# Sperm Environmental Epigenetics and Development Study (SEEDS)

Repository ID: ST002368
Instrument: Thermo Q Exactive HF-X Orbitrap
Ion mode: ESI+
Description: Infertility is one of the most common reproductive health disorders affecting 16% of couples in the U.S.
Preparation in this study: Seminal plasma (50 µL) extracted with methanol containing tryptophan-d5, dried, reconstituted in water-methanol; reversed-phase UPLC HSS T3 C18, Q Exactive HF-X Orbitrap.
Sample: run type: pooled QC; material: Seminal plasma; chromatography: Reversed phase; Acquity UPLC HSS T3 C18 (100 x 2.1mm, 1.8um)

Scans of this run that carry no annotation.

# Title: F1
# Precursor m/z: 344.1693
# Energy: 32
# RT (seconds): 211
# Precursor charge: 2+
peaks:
130.050	1000
84.045	811
147.076	713
129.102	384
102.055	379
355.157	333
202.125	332
60.045	276
199.072	262
72.081	259
84.081	252
240.134	241
454.231	238
335.621	224
201.125	210
101.071	161
337.152	152
213.623	150
234.110	149
426.232	143
222.122	120
217.081	113
327.161	108
326.648	105
216.098	103
271.137	102
230.121	98
187.109	97
86.096	96
153.105	94
442.189	93
424.176	83
104.108	82
153.064	81
336.115	79
407.163	77

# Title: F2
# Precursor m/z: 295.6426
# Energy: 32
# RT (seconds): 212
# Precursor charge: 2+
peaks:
187.108	1000
376.183	748
72.081	332
70.066	315
88.040	291
127.087	202
148.060	197
115.088	169
358.173	163
84.045	155
130.050	130
102.056	121
264.992	120
86.097	119
211.115	117
218.869	114
110.072	109
281.913	106
302.816	106
262.892	96
317.311	92
236.877	91
169.097	89
266.392	84
114.066	83
188.112	82
380.381	77
84.081	77

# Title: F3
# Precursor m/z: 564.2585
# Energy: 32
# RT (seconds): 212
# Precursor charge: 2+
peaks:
159.077	1000
110.072	780
136.075	737
84.044	495
753.837	482
182.082	464
502.891	292
187.071	265
88.039	259
253.093	249
165.055	223
557.899	217
638.800	205
558.908	185
101.071	183
141.067	183
99.055	179
559.239	179
526.563	175
129.103	171
84.081	168
745.325	147
558.249	142
247.107	135
293.117	134
304.103	103
466.200	100
772.360	100
393.152	98
292.129	97
525.245	86
548.569	84
510.554	81
269.110	80
83.060	79
752.320	79

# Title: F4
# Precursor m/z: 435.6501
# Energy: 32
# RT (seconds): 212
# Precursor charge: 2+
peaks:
110.071	1000
87.977	804
84.080	776
84.045	671
129.103	546
208.990	498
302.061	391
547.433	363
759.289	343
113.958	330
70.065	313
455.694	303

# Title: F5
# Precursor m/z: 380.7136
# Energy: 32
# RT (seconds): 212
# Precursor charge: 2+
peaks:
138.055	1000
179.035	544
86.097	439
168.068	402
129.103	392
204.087	351
110.072	298
185.166	295
84.044	245
222.098	212
390.663	201
84.081	195
126.055	190
186.124	189
186.080	186
238.070	176
100.939	141
96.714	129
70.065	125
60.045	124

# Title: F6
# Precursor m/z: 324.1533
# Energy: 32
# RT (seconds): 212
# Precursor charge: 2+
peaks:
187.108	1000
433.204	642
196.111	368
72.081	305
70.065	200
70.029	187
148.061	182
84.045	169
102.055	135
127.087	127
88.040	126
532.270	123
434.203	121
239.154	119
130.050	106
415.185	98
259.091	97
259.868	97
157.107	88
208.718	85
239.891	83
238.662	80
57.822	72

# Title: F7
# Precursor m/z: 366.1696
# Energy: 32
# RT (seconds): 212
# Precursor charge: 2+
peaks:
84.044	1000
130.050	677
200.140	574
88.039	562
147.077	492
228.134	442
102.055	390
86.096	337
87.055	270
101.071	207
211.106	158
243.109	158
183.113	140
141.102	129
155.119	121
358.139	121
70.029	116
226.079	110
132.077	108
85.029	108
341.110	105
308.124	101
262.105	101
323.100	95
342.178	93
244.095	89
185.056	88
136.039	80
138.055	79
325.149	75
209.056	74
261.617	70
245.078	68
181.062	68
227.067	65
470.232	64

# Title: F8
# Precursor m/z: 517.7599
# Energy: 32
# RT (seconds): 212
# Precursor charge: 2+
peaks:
147.077	1000
130.050	562
84.045	314
129.066	247
84.081	242
490.263	184
101.071	151
888.444	150
240.093	139
129.102	130
102.055	120
218.113	113
777.413	107
72.081	101
362.167	95
676.362	78
589.330	66
145.061	65
212.103	65
673.354	62
817.415	58
491.251	57
403.230	56
216.098	55
341.147	55
258.147	54
889.445	51
201.087	49
410.168	48
509.242	46
171.077	46
148.080	46
386.201	45
392.155	43
258.103	41
159.112	40

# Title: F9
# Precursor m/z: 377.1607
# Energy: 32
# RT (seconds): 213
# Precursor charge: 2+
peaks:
88.039	1000
200.139	863
526.185	639
86.097	533
87.055	413
649.257	338
183.114	264
155.118	259
360.137	235
211.108	212
398.127	210
84.044	189
308.130	149
380.119	137
228.136	135
377.160	129
141.102	121
412.143	114
639.269	109
70.029	104
527.192	103
509.168	100
130.051	94
284.084	81
265.094	75
169.060	69
147.077	69
521.207	68
650.249	67
98.025	63
351.621	61
193.098	59
248.064	59
360.633	56
237.097	54
607.246	54

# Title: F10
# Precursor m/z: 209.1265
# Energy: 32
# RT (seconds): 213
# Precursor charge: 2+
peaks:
86.096	1000
268.141	605
84.044	493
112.087	413
240.146	328
70.065	321
288.204	317
209.128	312
120.576	184
176.985	129
227.023	123
134.574	102
229.000	101
132.102	100
269.139	96
177.119	89
175.118	81
115.086	76
102.055	75
87.044	66
144.959	52
200.121	45
162.971	45
226.114	41
251.109	41

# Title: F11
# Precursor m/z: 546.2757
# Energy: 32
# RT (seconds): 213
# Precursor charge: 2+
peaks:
546.277	1000
537.765	303
538.262	155
489.255	72
147.077	60
102.055	42
129.066	41
129.103	40
84.044	39
501.770	37
110.071	36
423.709	35
86.096	34
271.170	29
84.081	29
279.673	26
489.753	25
175.071	24
116.070	22
112.087	21
344.201	19
537.267	19
668.261	19
279.157	17
502.273	16
433.211	16
101.071	16
203.102	15
497.713	15
529.259	15
335.687	13
157.060	13
466.249	13
522.233	13

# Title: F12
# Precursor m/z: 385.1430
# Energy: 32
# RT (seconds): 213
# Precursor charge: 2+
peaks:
312.109	1000
158.093	938
276.115	825
385.148	722
183.113	716
240.598	666
175.120	516
116.071	470
267.602	426
376.630	347
84.044	285
70.065	270
312.610	248
362.633	225
112.087	213
232.086	194
252.990	184
276.617	182
101.071	173
72.081	165
115.086	164
321.113	153
231.589	153
225.076	118
241.096	118
303.595	118
377.127	118
254.594	100
325.189	91
113.070	91
368.192	88
238.976	87
60.056	87
211.109	82
307.073	80
184.969	78

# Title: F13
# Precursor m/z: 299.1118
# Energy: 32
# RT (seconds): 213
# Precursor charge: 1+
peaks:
281.051	1000
167.075	803
166.072	676
283.034	585
265.019	249
285.029	224
267.001	186
73.047	114
268.992	88
281.121	46

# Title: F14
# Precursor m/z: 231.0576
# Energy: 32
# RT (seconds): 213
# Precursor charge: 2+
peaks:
75.044	1000
113.034	826
187.004	759
168.992	627
112.991	447
85.028	420
73.028	395
110.976	388
243.030	377
223.003	365
188.925	358
241.014	353
57.034	339
216.920	332
136.904	314
170.915	314
225.018	287
159.033	286
131.002	260
128.986	256
229.013	253
111.044	250
150.983	225
149.024	221
253.011	210
84.960	203
185.012	199
301.033	199
198.986	198
133.050	194
98.976	193
198.908	182
124.991	181
115.039	177
217.001	173
211.003	173

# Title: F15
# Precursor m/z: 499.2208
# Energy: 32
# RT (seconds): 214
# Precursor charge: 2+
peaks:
70.065	1000
86.097	949
110.071	925
129.102	831
84.081	538
84.044	412
200.140	247
101.071	214
463.572	204
106.050	200
88.040	171
492.909	168
461.551	165
492.579	162
461.883	155
463.905	149
227.065	146
244.093	143
770.308	120
355.127	117
156.077	116
133.061	115
216.098	109
181.062	109
105.066	102
638.298	101
574.268	99
157.097	99
129.067	99
493.242	97
698.827	97
454.244	93
221.104	92
185.093	88
69.070	85
155.119	84

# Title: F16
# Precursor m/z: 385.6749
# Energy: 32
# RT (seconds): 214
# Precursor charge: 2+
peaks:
312.109	1000
240.598	865
276.112	655
158.093	645
110.071	560
84.044	491
252.989	484
175.119	477
70.065	462
267.601	406
183.113	397
376.632	387
116.070	330
312.606	314
276.619	286
101.071	285
129.104	279
362.629	253
241.092	190
317.009	187
321.114	183
86.097	181
312.182	176
84.081	171
226.976	162
232.084	161
102.055	154
112.087	143
184.966	141
268.111	133
113.071	120
241.765	116
238.973	111
90.087	109

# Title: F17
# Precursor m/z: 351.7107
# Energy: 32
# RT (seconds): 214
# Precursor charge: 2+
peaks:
86.096	1000
185.165	871
129.102	780
490.263	495
72.081	378
213.160	251
186.124	231
84.081	166
344.193	129
257.161	120
491.265	92
234.108	80
362.208	69
419.223	68
186.168	67
110.072	47
171.112	42
589.328	40

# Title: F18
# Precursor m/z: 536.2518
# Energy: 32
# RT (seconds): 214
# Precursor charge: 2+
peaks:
536.253	1000
110.071	409
421.717	228
527.741	154
253.093	98
705.367	96
527.249	94
590.342	93
422.218	81
472.204	71
462.244	68
577.273	57
528.239	57
357.670	55
84.081	44
129.102	42
175.119	39
235.083	37
349.124	35
463.198	34
463.695	34
130.065	33
479.229	32
518.732	31
482.161	31
706.368	29
472.703	28
87.055	28
112.087	26
367.137	25
276.167	24
274.117	24
519.226	23
115.087	23
350.112	23
88.039	21

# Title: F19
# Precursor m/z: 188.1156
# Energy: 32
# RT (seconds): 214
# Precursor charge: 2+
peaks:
70.029	1000
84.081	778
129.102	730
260.197	497
86.096	466
74.024	241
147.113	181
243.172	168
173.993	88
69.070	71
132.102	69
117.074	65
101.107	58
226.120	57
116.071	56
130.087	55
261.202	54
143.126	44

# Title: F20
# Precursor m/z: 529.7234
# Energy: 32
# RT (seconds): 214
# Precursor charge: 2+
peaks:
110.071	1000
129.102	456
445.241	427
301.129	416
642.803	291
84.044	211
474.559	210
101.071	208
227.066	199
643.299	195
84.081	175
166.061	173
355.123	172
474.888	165
284.103	152
136.076	142
228.112	134
186.124	129
704.317	125
273.134	124
385.697	117
261.156	117
209.141	116
113.034	115
244.093	113
181.062	105
593.263	102
348.190	86
370.213	85
518.307	81
204.135	80
647.296	80
302.134	79
390.211	77
532.273	76
643.802	73

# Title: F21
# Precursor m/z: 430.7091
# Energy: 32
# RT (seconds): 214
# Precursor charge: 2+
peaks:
147.077	1000
84.044	990
130.050	727
84.081	718
129.102	663
262.103	360
110.071	293
101.071	290
315.071	251
86.096	230
714.342	217
102.055	201
349.159	187
454.223	185
227.064	182
471.246	164
70.066	163
245.076	163
88.039	160
201.123	156
430.707	154
185.055	150
287.082	149
244.136	149
152.056	138
181.061	126
183.112	125
226.122	121
357.209	114
130.107	113
298.118	113
244.085	112
343.159	107
838.299	105
70.029	96
246.665	95

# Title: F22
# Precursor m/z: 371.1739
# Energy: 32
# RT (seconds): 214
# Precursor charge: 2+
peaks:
84.081	1000
106.050	899
120.081	844
110.072	729
130.066	652
364.482	643
349.808	604
350.143	532
60.045	481
129.102	440
364.815	412
344.134	388
215.562	328
87.055	268
88.040	246
84.045	228
344.470	216
362.178	216
353.166	199
70.065	195
202.553	194
418.680	172
355.810	172
159.093	162
348.175	156
121.040	156
365.150	148
358.477	141
300.448	140
238.973	131
343.807	131
321.459	130
282.651	127
156.077	127
356.142	123
321.127	120

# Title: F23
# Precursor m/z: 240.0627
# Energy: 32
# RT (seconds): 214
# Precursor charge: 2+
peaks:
60.022	1000
226.044	992
181.917	814
228.023	785
75.044	721
242.036	686
202.141	684
170.019	631
332.393	584
158.750	576
64.829	574
112.925	546
79.214	521
50.705	475

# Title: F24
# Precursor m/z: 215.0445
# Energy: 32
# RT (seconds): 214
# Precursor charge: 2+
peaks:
116.071	1000
72.081	361
187.144	219
86.097	69
70.065	52
101.071	49
74.060	44

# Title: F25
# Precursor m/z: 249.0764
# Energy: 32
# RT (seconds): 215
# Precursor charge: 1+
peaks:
249.076	1000
234.952	57
174.901	28
84.960	25
207.031	24
208.959	20
164.966	17

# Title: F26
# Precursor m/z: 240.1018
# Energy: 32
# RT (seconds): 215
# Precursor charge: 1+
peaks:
240.103	1000
226.047	33
227.023	17
181.919	16
229.005	11
217.973	9
228.027	9

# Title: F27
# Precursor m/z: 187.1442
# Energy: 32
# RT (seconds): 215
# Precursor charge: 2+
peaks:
86.096	1000
116.071	698
101.071	682
187.144	657
142.123	528
147.113	303
172.992	257
129.102	215
143.118	211
130.086	199
74.060	177
84.081	142
84.045	138
69.070	120
260.197	106
124.113	104
56.050	95
58.065	86
126.092	76
80.945	71
154.982	65
126.127	61
159.984	52
144.997	51
73.039	47
70.065	40

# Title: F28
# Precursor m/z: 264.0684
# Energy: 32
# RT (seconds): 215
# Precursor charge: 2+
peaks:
84.045	1000
264.070	906
219.053	830
102.055	722
242.055	698
241.067	577
255.065	385
232.061	374
210.047	214
290.044	198
233.050	193
219.556	174
308.056	171
130.051	170
354.064	154
242.556	142
225.020	140
136.077	123
447.375	112
116.850	107
80.813	106
59.124	100

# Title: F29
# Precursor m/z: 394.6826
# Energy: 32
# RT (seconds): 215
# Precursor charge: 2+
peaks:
60.045	1000
110.072	907
385.679	706
503.260	686
102.055	612
147.077	508
84.045	410
136.075	381
494.749	374
162.092	348
129.067	344
195.088	337
291.133	311
84.081	303
546.774	303
129.102	261
503.753	209
74.060	204
175.071	193
386.177	180
538.260	159
167.092	154
209.139	148
470.230	147
128.070	144
247.110	143
547.281	128
495.243	124
116.070	123
302.169	119
178.061	119
321.157	117
330.161	115
276.152	111
70.065	110
302.788	108

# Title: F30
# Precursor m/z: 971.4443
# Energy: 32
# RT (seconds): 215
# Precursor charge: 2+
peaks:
971.437	1000
209.140	136
237.135	71
164.118	67
962.930	52
1290.603	45
652.271	38
334.151	34
1038.534	34
962.435	34
352.161	34
253.093	24
853.379	24
963.422	21
1705.715	19
904.353	19
1291.613	18
1153.569	15
1590.699	15
880.920	13
902.909	13
853.877	13
881.407	12
795.870	12
138.066	11
1706.748	11
653.298	11
192.114	11
953.921	10
1039.541	10
242.832	9
816.876	8
293.116	8
553.199	8
910.469	8
290.162	8
